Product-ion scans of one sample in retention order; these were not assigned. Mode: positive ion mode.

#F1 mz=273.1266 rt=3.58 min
strong (above 25% of base peak) at m/z 84.0812, 162.0569.
weak (below 25%) at m/z 79.0553, 91.0573, 93.0726, 97.0651, 110.0737, 117.0706, 120.0804, 121.1007, 123.0798, 123.1175, 127.0404, 133.1010, 142.0764, 144.0831, 148.0821, 157.1043, 158.1198, 159.1191, 211.1326, 273.1241.

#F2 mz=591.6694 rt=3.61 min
strong (above 25% of base peak) at m/z 86.0980, 116.0712, 120.0815, 173.1311, 192.0874, 215.1397, 263.1409, 265.1561, 283.1710, 311.1616.
weak (below 25%) at m/z 110.0712, 129.0669, 129.1041, 170.0833, 180.1044, 187.1454, 189.0909, 197.1312, 249.1515, 255.1102, 264.1440, 293.1519.

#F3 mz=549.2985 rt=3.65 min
strong (above 25% of base peak) at m/z 116.0717, 120.0818, 146.0824, 239.1785, 259.1677, 263.1415, 287.1635.
weak (below 25%) at m/z 86.0974, 100.0769, 126.0927, 144.1025, 147.0858, 159.0924, 213.1624, 240.1819, 241.1576, 257.1880, 260.1703, 264.1440, 267.1735, 288.1669, 434.2318.

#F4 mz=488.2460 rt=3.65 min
strong (above 25% of base peak) at m/z 166.0515.
weak (below 25%) at m/z 84.0823, 86.0966, 108.0454, 110.0717, 120.0817, 122.0610, 126.0558, 129.1026, 138.0556, 139.0582, 148.0390, 156.0780, 159.0941, 167.0553, 171.1142, 181.0965, 199.1813, 226.1202, 295.1697, 331.0827, 488.2446.

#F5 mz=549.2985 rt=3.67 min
strong (above 25% of base peak) at m/z 116.0719, 146.0826, 259.1678, 263.1416, 287.1633.
weak (below 25%) at m/z 86.0977, 100.0764, 120.0820, 126.0928, 144.1030, 147.0858, 173.0938, 213.1611, 233.1653, 239.1778, 241.1567, 260.1714, 264.1447, 267.1729, 269.1518, 288.1661, 434.2346.

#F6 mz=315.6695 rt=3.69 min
strong (above 25% of base peak) at m/z 107.0502, 133.0662, 145.0662, 161.0613, 179.0730, 187.0753.
weak (below 25%) at m/z 105.0710, 116.0721, 117.0730, 120.0829, 134.0693, 137.0598, 146.0688, 159.0821, 168.1039, 205.0863, 221.1010, 239.1089, 245.0712, 263.1079, 281.1216, 313.1661.

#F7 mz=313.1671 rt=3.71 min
strong (above 25% of base peak) at m/z 107.0505.
weak (below 25%) at m/z 105.0710, 110.0710, 117.0722, 119.0483, 119.0862, 121.0652, 121.1019, 123.0830, 126.0568, 133.0670, 145.0653, 150.0925, 153.0623, 161.0641, 165.0853, 168.1035, 175.1196, 189.0576, 227.0622, 311.1568, 313.1679.

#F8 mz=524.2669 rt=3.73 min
strong (above 25% of base peak) at m/z 218.1040.
weak (below 25%) at m/z 86.0980, 117.0554, 120.0821, 136.0755, 156.0790, 166.0884, 189.0940, 190.1074, 200.0927, 202.1071, 219.1082, 220.1188, 228.0879, 245.1161, 279.1760, 295.1677, 313.1779, 314.1828, 331.1899, 332.1933, 407.3291.

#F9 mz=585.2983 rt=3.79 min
strong (above 25% of base peak) at m/z 166.0514, 585.2979.
weak (below 25%) at m/z 86.0981, 116.0719, 120.0813, 122.0607, 126.0563, 138.0556, 148.0397, 167.0540, 170.1201, 181.0976, 229.1538, 251.1415, 263.1411, 269.1379, 277.1574, 295.1693, 296.1715, 323.1658, 541.2740, 542.2723.

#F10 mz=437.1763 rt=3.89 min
strong (above 25% of base peak) at m/z 378.1017, 379.1052, 420.1486.
weak (below 25%) at m/z 72.0831, 120.0830, 167.0717, 181.0493, 306.0562, 310.2388, 316.0659, 318.0565, 323.0976, 346.0734, 348.0916, 349.0737, 350.0759, 366.1021, 367.1023, 380.1071, 394.3011, 421.1512, 437.1768.

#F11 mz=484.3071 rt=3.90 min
strong (above 25% of base peak) at m/z 438.3015, 484.3064.
weak (below 25%) at m/z 95.0618, 109.1023, 110.0723, 111.0753, 112.0881, 116.0727, 120.0815, 155.1083, 156.0785, 159.0918, 267.1197, 293.2113, 420.2881, 421.2909, 439.2999, 440.3104, 441.3201, 466.2955, 467.2937, 482.2908.

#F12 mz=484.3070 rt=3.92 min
strong (above 25% of base peak) at m/z 438.3019, 484.3063.
weak (below 25%) at m/z 95.0617, 110.0719, 111.0752, 112.0866, 156.0781, 157.0815, 175.1221, 293.2144, 420.2911, 421.2942, 422.3006, 423.2885, 439.3015, 440.3125, 441.3190, 464.3212, 465.3254, 466.2974, 467.2968, 482.2917.

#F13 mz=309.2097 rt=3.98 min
strong (above 25% of base peak) at m/z 108.0455, 156.0128, 156.0779.
weak (below 25%) at m/z 67.0566, 92.0516, 93.0704, 107.0500, 119.0853, 120.0829, 121.1012, 123.0817, 127.0529, 131.0859, 143.0835, 145.1017, 154.0618, 155.0683, 163.1120, 173.0604, 218.0232, 218.1057, 245.1050.

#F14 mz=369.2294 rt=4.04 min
strong (above 25% of base peak) at m/z 270.1999, 367.2163, 369.2291.
weak (below 25%) at m/z 107.0853, 112.1129, 123.0816, 133.1030, 137.0604, 143.0856, 147.1167, 159.1174, 183.1184, 197.1347, 209.1352, 211.1472, 215.1452, 237.1657, 253.1983, 255.1786, 335.2405, 353.2504, 367.1774.

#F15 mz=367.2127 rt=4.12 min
strong (above 25% of base peak) at m/z 367.2107.
weak (below 25%) at m/z 86.0953, 93.0709, 105.0714, 109.1024, 119.0871, 120.0846, 121.0680, 123.1169, 131.0877, 146.0970, 147.1183, 169.1063, 185.1343, 197.1346, 206.1180, 209.0801, 225.1646, 235.0853, 349.2010, 351.2168, 365.1965.

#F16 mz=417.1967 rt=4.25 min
strong (above 25% of base peak) at m/z 228.0496, 317.2104, 319.2277, 335.2220.
weak (below 25%) at m/z 107.0841, 119.0869, 121.1013, 123.0428, 133.1027, 145.1014, 147.1173, 157.1035, 167.0704, 173.0619, 190.0657, 195.1000, 205.0868, 217.0853, 301.2135, 302.2188, 320.2298, 415.2665.

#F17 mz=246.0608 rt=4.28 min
strong (above 25% of base peak) at m/z 160.0769, 173.0838, 176.0537, 184.0772, 204.0498, 212.0726, 213.0792, 228.0505, 246.0594.
weak (below 25%) at m/z 129.0704, 145.0656, 156.0818, 157.0675, 159.0775, 172.0773, 182.0628, 185.0858, 198.0564, 199.0632, 201.0384, 229.0498, 231.0371.

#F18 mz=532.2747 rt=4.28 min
strong (above 25% of base peak) at m/z 404.2952, 450.3001, 486.2684, 532.2745.
weak (below 25%) at m/z 120.0823, 156.0776, 177.0586, 180.1025, 181.0823, 259.1103, 386.2860, 405.2944, 451.3318, 452.3288, 468.2563, 471.2682, 487.2643, 488.2704, 514.2667, 515.2936, 529.2895, 530.3134.

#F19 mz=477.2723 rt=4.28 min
strong (above 25% of base peak) at m/z 351.1869, 405.2494, 477.2726.
weak (below 25%) at m/z 110.0679, 120.0810, 121.0647, 135.1197, 156.0786, 161.1334, 187.1484, 197.0800, 209.0806, 211.0685, 333.1773, 352.1918, 369.2002, 370.2017, 406.2528, 433.1648, 451.1644, 475.2739, 475.3097.

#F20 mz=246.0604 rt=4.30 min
strong (above 25% of base peak) at m/z 145.0659, 160.0774, 182.0621, 184.0767, 204.0491, 212.0727, 213.0794, 228.0506, 246.0593.
weak (below 25%) at m/z 129.0708, 156.0825, 159.0782, 166.0664, 170.0625, 172.0765, 173.0841, 176.0541, 189.0252, 198.0566, 199.0641, 201.0372, 231.0375.

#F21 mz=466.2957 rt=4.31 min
strong (above 25% of base peak) at m/z 156.0778, 420.2888, 466.2960.
weak (below 25%) at m/z 86.0996, 93.0721, 95.0851, 107.0859, 110.0723, 111.0803, 116.0716, 120.0813, 133.1010, 145.1021, 159.1176, 185.1316, 209.1329, 297.1260, 421.2911, 422.3027, 463.2311, 463.2704, 464.2779.

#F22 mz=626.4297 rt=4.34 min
strong (above 25% of base peak) at m/z 623.0377.
weak (below 25%) at m/z 86.0968, 115.0869, 185.1296, 199.1803, 215.1403, 216.1353, 227.1757, 298.2177, 327.1696, 394.9748, 476.9992, 479.0032, 513.3438, 540.0138, 541.0143, 542.0126, 559.0218, 608.4236, 622.0365, 624.0390, 626.4280.

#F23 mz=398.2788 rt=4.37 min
strong (above 25% of base peak) at m/z 331.2127.
weak (below 25%) at m/z 85.0672, 93.0716, 103.0761, 109.1020, 119.0856, 123.0412, 130.0656, 131.0714, 133.1021, 135.1151, 139.1224, 149.0611, 149.1319, 157.1017, 159.1170, 188.0705, 209.0785, 273.1724, 333.1698, 395.2442, 396.2506.

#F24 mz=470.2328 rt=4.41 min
strong (above 25% of base peak) at m/z 345.1474.
weak (below 25%) at m/z 110.0721, 120.0844, 138.0566, 159.1187, 164.0735, 166.0508, 180.1029, 228.0494, 233.1297, 256.0432, 259.1086, 261.1250, 262.1274, 281.1368, 284.1342, 317.1547, 327.1364, 346.1503, 347.1519, 422.3054, 468.3102.

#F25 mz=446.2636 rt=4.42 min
strong (above 25% of base peak) at m/z 124.0772, 140.1087, 375.2389.
weak (below 25%) at m/z 134.0296, 137.0603, 151.1126, 158.1184, 159.1175, 223.1396, 253.1935, 275.2031, 279.2366, 287.1625, 288.1644, 293.2180, 323.0924, 333.1767, 351.1859, 369.1998, 376.2422, 444.2679, 446.2686.

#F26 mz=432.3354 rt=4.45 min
strong (above 25% of base peak) at m/z 118.0874.
weak (below 25%) at m/z 120.0800, 121.1027, 124.0413, 125.0963, 143.0855, 151.1137, 155.1072, 159.1178, 204.1071, 228.0515, 240.1068, 258.1213, 284.1348, 286.1119, 293.2155, 304.1257, 351.1860, 351.2144, 414.2343, 415.2370, 432.3340.

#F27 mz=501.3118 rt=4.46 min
strong (above 25% of base peak) at m/z 98.0976, 217.1717, 245.1669, 273.1625.
weak (below 25%) at m/z 86.0975, 99.1000, 105.0705, 110.0725, 116.0715, 120.0813, 132.0819, 134.0970, 135.1031, 156.0795, 188.1450, 218.1746, 229.1557, 246.1697, 247.1701, 274.1670, 498.3208, 499.3188.

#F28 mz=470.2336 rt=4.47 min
strong (above 25% of base peak) at m/z 345.1477.
weak (below 25%) at m/z 110.0726, 120.0843, 123.0436, 149.0980, 156.0764, 169.1355, 180.1045, 182.1376, 209.1286, 225.1611, 226.1652, 279.1699, 303.0511, 304.0541, 317.1527, 327.1390, 346.1511, 347.1529, 422.3076, 467.2973, 468.3126.

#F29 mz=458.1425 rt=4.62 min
strong (above 25% of base peak) at m/z 228.0492, 256.0452, 315.0819.
weak (below 25%) at m/z 84.0820, 95.0885, 116.0699, 121.1013, 125.0965, 144.1031, 229.0523, 230.0502, 253.1123, 257.0471, 258.0422, 274.0569, 297.0735, 316.0870, 317.0763, 333.1791, 343.0769, 351.1865, 389.2541.

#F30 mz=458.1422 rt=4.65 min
strong (above 25% of base peak) at m/z 228.0481, 389.2543.
weak (below 25%) at m/z 116.0710, 119.0851, 121.1028, 123.0438, 123.0809, 131.0706, 147.1165, 151.1123, 165.0550, 175.1136, 179.0689, 179.1094, 181.0861, 229.0521, 256.0456, 315.0824, 351.1853, 353.2067, 390.2609, 415.2538.

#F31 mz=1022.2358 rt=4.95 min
strong (above 25% of base peak) at m/z 355.2666, 356.2677, 373.2770, 374.2815, 379.3005.
weak (below 25%) at m/z 147.0440, 159.1196, 161.1326, 208.0614, 293.2155, 313.1053, 337.2547, 345.2787, 361.2885, 362.2917, 375.2834, 380.3045, 391.2880, 470.2896, 494.1445, 632.4230, 1019.5679.

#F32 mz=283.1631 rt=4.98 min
strong (above 25% of base peak) at m/z 169.1000, 187.1096, 197.1090, 200.1154, 206.1150, 215.1202, 224.1252.
weak (below 25%) at m/z 95.0862, 105.0714, 109.1036, 119.0868, 131.0856, 133.1032, 145.1029, 159.1176, 161.1337, 172.1028, 173.1348, 182.1018, 191.1122, 196.1127, 199.1482.

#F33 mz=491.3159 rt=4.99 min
strong (above 25% of base peak) at m/z 84.0816, 130.0868, 183.1864, 255.1718, 327.1985, 404.2324, 405.2395, 473.3043, 474.3073.
weak (below 25%) at m/z 128.0713, 128.1075, 166.1597, 210.1505, 259.1351, 304.1556, 360.2198, 389.2101, 410.2701, 428.2827, 447.2452, 465.2560, 491.3129.

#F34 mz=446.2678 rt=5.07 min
strong (above 25% of base peak) at m/z 124.0764, 138.0921, 140.1077, 251.1771.
weak (below 25%) at m/z 120.0810, 122.0609, 124.1130, 125.0801, 139.0952, 141.1107, 159.1171, 166.0874, 207.1504, 235.1460, 252.1803, 253.1924, 254.1971, 279.1718, 355.2661, 429.2366, 444.2534, 446.2677.

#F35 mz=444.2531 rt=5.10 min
strong (above 25% of base peak) at m/z 138.0923, 251.1769.
weak (below 25%) at m/z 94.0660, 122.0606, 124.0766, 139.0949, 140.1076, 145.0999, 166.0864, 207.1504, 208.1525, 216.1063, 233.1653, 235.1455, 252.1807, 253.1909, 279.1718, 355.2681, 400.2263, 411.2210, 429.2387, 444.2509.

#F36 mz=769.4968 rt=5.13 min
strong (above 25% of base peak) at m/z 279.2333.
weak (below 25%) at m/z 81.0710, 95.0865, 109.1017, 123.1179, 137.1330, 151.1490, 173.1339, 181.1228, 187.1483, 191.1442, 195.1388, 209.1547, 223.1709, 243.2109, 261.2220, 280.2373, 337.2562, 355.2660, 356.2687, 373.2766, 391.2870.

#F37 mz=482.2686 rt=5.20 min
strong (above 25% of base peak) at m/z 158.0972, 176.1079, 188.1444, 289.1926, 317.1820, 335.1922, 353.2029.
weak (below 25%) at m/z 86.0973, 120.0822, 126.1282, 132.0809, 160.0763, 160.1129, 166.0864, 169.1345, 177.1102, 245.1671, 279.1713, 290.1960, 318.1861, 336.1967, 354.2060.

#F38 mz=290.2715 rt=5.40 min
strong (above 25% of base peak) at m/z 242.2494, 290.2696.
weak (below 25%) at m/z 74.0602, 81.0700, 88.0761, 95.0865, 105.0727, 107.0807, 109.0655, 110.0652, 111.0444, 113.0597, 118.0864, 121.1008, 147.1172, 151.1122, 159.1175, 166.0860, 243.2529, 244.2549.

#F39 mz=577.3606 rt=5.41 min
strong (above 25% of base peak) at m/z 505.3401, 577.3602.
weak (below 25%) at m/z 123.0428, 137.0601, 180.1016, 195.0983, 447.2950, 506.3417, 507.3432, 575.3306.

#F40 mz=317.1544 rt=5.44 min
strong (above 25% of base peak) at m/z 180.1036, 204.0349.
weak (below 25%) at m/z 108.0874, 121.0919, 123.0830, 124.0768, 133.1031, 138.0930, 139.0926, 149.0976, 151.0746, 162.0921, 178.0549, 181.1049, 206.0488, 222.0443, 224.0578, 225.0674, 240.0558, 242.0706, 254.0737, 261.1481.

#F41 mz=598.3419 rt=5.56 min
strong (above 25% of base peak) at m/z 162.0558, 190.0507, 208.0613.
weak (below 25%) at m/z 134.0605, 144.0438, 146.0603, 147.1163, 159.1179, 163.0590, 191.0543, 209.0653, 337.2540, 355.2670, 356.2693.

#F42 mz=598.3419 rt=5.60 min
strong (above 25% of base peak) at m/z 162.0553, 190.0511, 208.0610.
weak (below 25%) at m/z 123.0416, 133.1010, 135.1179, 146.0608, 159.1166, 163.0589, 180.1012, 188.0724, 191.0542, 192.0610, 193.1221, 205.0972, 209.0661, 237.1141, 319.2409, 337.2558, 355.2642, 356.2681, 595.3466.

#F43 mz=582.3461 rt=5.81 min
strong (above 25% of base peak) at m/z 146.0606, 174.0556, 192.0659.
weak (below 25%) at m/z 128.0502, 133.1017, 147.0630, 149.1328, 159.1181, 161.1325, 162.0556, 175.0585, 190.0507, 193.0690, 208.0615, 267.1179, 274.1802, 337.2538, 355.2657, 356.2684, 357.2780, 373.2766, 387.2661.

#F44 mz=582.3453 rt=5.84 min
strong (above 25% of base peak) at m/z 146.0608, 174.0556, 192.0664.
weak (below 25%) at m/z 123.0423, 135.1161, 137.0574, 147.0646, 155.0813, 162.0550, 169.0875, 175.0588, 190.0505, 193.0707, 208.0605, 209.0788, 251.1285, 267.1216, 269.1364, 295.1147, 335.2235, 355.2660, 579.3660.

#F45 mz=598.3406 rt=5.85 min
strong (above 25% of base peak) at m/z 162.0554, 190.0503, 208.0611, 355.2650.
weak (below 25%) at m/z 144.0447, 145.1013, 147.1172, 159.1167, 163.0589, 191.0538, 199.1492, 209.0640, 213.1643, 227.1434, 245.1541, 247.1700, 259.1703, 273.1858, 319.2419, 337.2543, 356.2683, 357.2706.

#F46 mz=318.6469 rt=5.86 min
strong (above 25% of base peak) at m/z 202.0180, 246.0083, 264.0194, 282.0294.
weak (below 25%) at m/z 105.0697, 107.0861, 119.0862, 121.1033, 145.1017, 147.1162, 184.0076, 192.0339, 199.1515, 206.0130, 210.0425, 213.1655, 218.0160, 220.0289, 238.0410, 254.0334, 256.0512, 300.0373.

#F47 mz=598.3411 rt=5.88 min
strong (above 25% of base peak) at m/z 162.0554, 190.0505, 208.0612, 355.2651.
weak (below 25%) at m/z 144.0450, 145.1017, 146.0603, 147.1176, 159.1174, 163.0584, 191.0540, 199.1490, 209.0645, 213.1634, 227.1441, 227.1798, 245.1549, 247.1705, 255.2120, 319.2424, 337.2513, 356.2684.

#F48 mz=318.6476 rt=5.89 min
strong (above 25% of base peak) at m/z 202.0188, 220.0289, 246.0083, 264.0192, 282.0287.
weak (below 25%) at m/z 93.0716, 95.0873, 119.0865, 145.1006, 157.1007, 159.1179, 161.1329, 184.0074, 192.0358, 199.1493, 210.0443, 213.1622, 238.0379, 247.0132, 256.0489, 265.0249, 283.0313.

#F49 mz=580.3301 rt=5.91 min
strong (above 25% of base peak) at m/z 146.0604, 162.0553, 174.0550, 190.0504, 192.0657, 208.0608, 355.2655.
weak (below 25%) at m/z 147.0634, 147.1169, 159.1165, 163.0588, 175.0582, 193.0734, 227.1425, 245.1544, 267.1248, 271.1796, 273.1836, 335.2206, 337.2495, 356.2685, 357.2764.

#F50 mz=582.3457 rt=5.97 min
strong (above 25% of base peak) at m/z 146.0603, 174.0553, 192.0661.
weak (below 25%) at m/z 95.0842, 119.0854, 128.0497, 147.0642, 159.1193, 161.1318, 162.0549, 163.0597, 175.0581, 187.1494, 190.0503, 193.0686, 208.0610, 209.0763, 337.2530, 338.2545, 355.2652, 356.2650, 357.2824.

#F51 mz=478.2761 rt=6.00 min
strong (above 25% of base peak) at m/z 149.0960, 158.0965, 184.0747, 271.1817, 431.2514, 449.2574.
weak (below 25%) at m/z 97.0675, 104.1086, 105.0711, 123.0799, 124.1124, 151.0759, 161.1324, 172.1158, 189.1277, 206.0990, 272.1836, 299.1745, 335.2556, 395.2282, 413.2377, 450.2602.

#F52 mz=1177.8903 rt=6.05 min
strong (above 25% of base peak) at m/z 357.2805, 358.2835, 375.2906, 785.5957.
weak (below 25%) at m/z 195.1384, 215.1799, 243.2115, 321.2588, 339.2696, 340.2730, 357.8177, 358.0380, 359.2867, 376.2940, 377.2967, 393.3013, 394.3046, 767.5849, 768.5890, 786.5988, 787.6030.

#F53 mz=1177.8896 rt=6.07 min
strong (above 25% of base peak) at m/z 357.2807, 358.2837, 375.2908.
weak (below 25%) at m/z 195.1385, 215.1800, 243.2119, 321.2592, 339.2699, 340.2733, 357.8176, 359.2868, 376.2943, 393.3014, 767.5852, 768.5890, 785.5956, 786.5990, 787.6030.

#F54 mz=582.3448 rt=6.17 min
strong (above 25% of base peak) at m/z 146.0603, 174.0555, 192.0660, 355.2647.
weak (below 25%) at m/z 128.0500, 145.1013, 147.0634, 159.1182, 175.0582, 193.0695, 199.1489, 213.1642, 227.1429, 227.1796, 245.1546, 247.1692, 259.1709, 273.1856, 319.2430, 337.2532, 356.2672, 357.2712.

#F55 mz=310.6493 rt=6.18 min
strong (above 25% of base peak) at m/z 123.0445, 184.0078, 186.0237, 202.0167, 220.0303, 230.0130, 248.0244, 266.0340.
weak (below 25%) at m/z 93.0697, 95.0858, 121.0997, 145.1020, 159.1169, 161.1340, 171.1172, 185.1335, 199.1467, 204.0345, 222.0468, 231.0164, 238.0395, 240.0562.

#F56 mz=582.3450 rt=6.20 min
strong (above 25% of base peak) at m/z 146.0602, 174.0552, 192.0658, 355.2643.
weak (below 25%) at m/z 128.0497, 145.1017, 147.0635, 147.1168, 159.1173, 175.0583, 193.0694, 199.1494, 213.1642, 227.1438, 227.1811, 245.1541, 247.1697, 254.2038, 319.2437, 337.2540, 356.2679, 357.2705.

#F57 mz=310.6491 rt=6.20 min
strong (above 25% of base peak) at m/z 184.0061, 186.0225, 202.0183, 220.0300, 230.0141, 248.0235, 266.0344.
weak (below 25%) at m/z 105.0702, 107.0869, 119.0849, 123.0439, 145.1020, 147.1175, 159.1162, 161.1322, 185.1334, 204.0322, 222.0440, 238.0381, 239.1798, 240.0531, 267.0367.

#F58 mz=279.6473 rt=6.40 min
strong (above 25% of base peak) at m/z 104.1068, 112.9912, 124.9991, 136.9314, 162.9476, 180.9572, 184.0734.
weak (below 25%) at m/z 81.0705, 86.0974, 95.0856, 118.9202, 131.0011, 154.9423, 163.0155, 166.0634, 185.0749, 192.9572, 198.9696, 210.9680, 216.9788, 228.9786, 240.0978.

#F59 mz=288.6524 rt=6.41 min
strong (above 25% of base peak) at m/z 184.0726, 233.0822.
weak (below 25%) at m/z 81.0697, 91.0548, 95.0848, 97.0670, 105.0694, 109.1012, 124.9996, 166.0662, 180.9116, 196.9295, 206.9283, 214.9432, 218.0585, 231.9269, 234.0858, 235.9959, 237.9918, 256.0039, 258.0068, 272.9921.

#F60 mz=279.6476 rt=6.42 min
strong (above 25% of base peak) at m/z 104.1069, 112.9914, 124.9998, 136.9313, 162.9469, 184.0739.
weak (below 25%) at m/z 81.0693, 86.0970, 91.0555, 95.0858, 109.1015, 118.9201, 131.0009, 154.9420, 166.0632, 180.9589, 185.0779, 192.9599, 198.9676, 210.9695, 216.9784, 228.9789.

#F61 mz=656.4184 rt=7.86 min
strong (above 25% of base peak) at m/z 656.4157.
weak (below 25%) at m/z 103.0384, 117.0888, 121.0606, 123.0403, 179.0661, 181.0854, 183.0614, 193.0826, 195.0971, 197.0768, 209.0761, 223.0916, 237.1066, 239.1228, 255.1184, 271.1140, 293.1327, 311.1451, 353.1971, 369.1859, 627.4196.

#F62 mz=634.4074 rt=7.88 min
strong (above 25% of base peak) at m/z 634.4061.
weak (below 25%) at m/z 97.0639, 117.0923, 123.0417, 137.0574, 179.0657, 181.0822, 183.0599, 193.0822, 195.0979, 197.0765, 209.0772, 223.0938, 237.1068, 311.1447, 313.1628, 327.1413, 329.1527, 335.2219, 341.1548, 605.3987, 631.4474.

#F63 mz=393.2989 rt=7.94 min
strong (above 25% of base peak) at m/z 123.0430.
weak (below 25%) at m/z 95.0857, 97.0634, 109.1007, 124.0467, 137.0591, 149.0618, 151.0738, 163.0734, 177.0852, 203.1012, 209.0756, 277.1402, 289.2113, 291.1546, 333.2739, 361.2699, 362.2768, 391.2089, 391.2412, 391.2823, 391.3175.

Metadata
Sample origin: Mus musculus
MS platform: maXis
Preparation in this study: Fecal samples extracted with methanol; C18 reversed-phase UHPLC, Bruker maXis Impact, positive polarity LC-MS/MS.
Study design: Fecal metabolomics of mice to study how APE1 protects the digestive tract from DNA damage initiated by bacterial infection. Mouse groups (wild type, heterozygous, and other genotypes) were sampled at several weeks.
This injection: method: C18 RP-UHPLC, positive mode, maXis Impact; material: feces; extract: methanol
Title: SEED Mouse Fecal
